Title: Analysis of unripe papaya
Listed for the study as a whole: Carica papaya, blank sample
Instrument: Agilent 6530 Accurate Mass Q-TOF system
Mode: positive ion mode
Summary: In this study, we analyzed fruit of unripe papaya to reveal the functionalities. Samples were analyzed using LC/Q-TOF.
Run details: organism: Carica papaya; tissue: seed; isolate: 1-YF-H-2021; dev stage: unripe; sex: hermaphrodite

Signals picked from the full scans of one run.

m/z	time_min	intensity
354.335	36.33	2.1e3
405.290	36.33	1.3e3
503.411	36.34	1.5e3
364.339	36.34	2.4e3
452.377	36.35	2.8e3
628.494	36.35	2.0e3
171.147	36.36	2.4e3
127.146	36.36	1.4e3
285.220	36.36	1.3e3
172.099	36.36	1.5e3
389.267	36.37	1.3e3
663.452	36.38	3.3e3
427.374	36.38	2.3e3
112.087	36.38	1.5e3
327.252	36.39	3.6e3
392.290	36.39	1.8e3
230.246	36.39	1.6e3
370.432	36.39	1.5e3
664.464	36.39	1.5e3
226.181	36.40	1.9e3
441.309	36.40	1.4e3
628.379	36.41	3.1e3
399.239	36.41	2.1e3
572.464	36.41	1.2e3
193.144	36.41	1.2e3
584.475	36.41	1.8e3
509.330	36.41	1.5e3
275.164	36.41	1.5e3
669.616	36.41	1.6e3
107.070	36.42	1.8e3
668.614	36.43	3.1e3
399.234	36.43	1.9e3
103.955	36.43	1.5e3
490.396	36.43	2.0e3
172.097	36.43	2.0e3
244.190	36.43	1.4e3
457.272	36.43	1.3e3
664.457	36.44	1.7e3
450.353	36.44	1.6e3
405.296	36.44	1.2e3
370.428	36.44	1.8e3
312.360	36.44	1.5e3
629.375	36.44	1.3e3
522.594	36.45	2.1e3
452.319	36.45	1.3e3
340.391	36.46	3.4e3
364.339	36.46	2.4e3
427.371	36.46	2.4e3
441.300	36.46	1.3e3
291.195	36.49	2.2e3
371.098	36.49	3.8e3
228.192	36.49	2.6e3
372.100	36.49	1.8e3
512.499	36.49	1.3e3
477.370	36.50	1.2e3
522.593	36.50	2.0e3
291.193	36.50	2.0e3
628.371	36.51	3.5e3
452.320	36.52	1.4e3
540.443	36.52	2.3e3
230.246	36.52	1.2e3
629.386	36.53	1.7e3
130.053	36.54	1.4e3
544.449	36.57	1.2e3
403.230	36.58	1.2e3
107.070	36.58	1.2e3
629.375	36.59	1.7e3
664.460	36.59	1.4e3
364.342	36.59	1.2e3
496.417	36.59	2.8e3
490.393	36.59	1.3e3
172.097	36.60	2.0e3
392.286	36.61	2.2e3
427.367	36.61	2.3e3
497.418	36.61	1.2e3
449.332	36.63	1.6e3
304.296	36.65	1.3e3
493.354	36.66	1.3e3
450.353	36.66	1.5e3
370.427	36.66	1.2e3
209.157	36.67	2.1e3
453.392	36.67	1.3e3
275.161	36.67	1.3e3
445.381	36.68	2.7e3
172.095	36.68	2.0e3
242.173	36.68	1.2e3
377.228	36.69	2.0e3
424.280	36.69	1.8e3
173.131	36.69	1.3e3
229.197	36.69	2.2e3
122.095	36.70	1.6e3
214.178	36.70	1.7e3
408.304	36.70	1.8e3
418.367	36.70	1.4e3
291.197	36.70	1.3e3
486.389	36.71	1.8e3
198.183	36.71	2.4e3
453.382	36.72	1.5e3
191.143	36.72	1.6e3
193.149	36.72	1.3e3
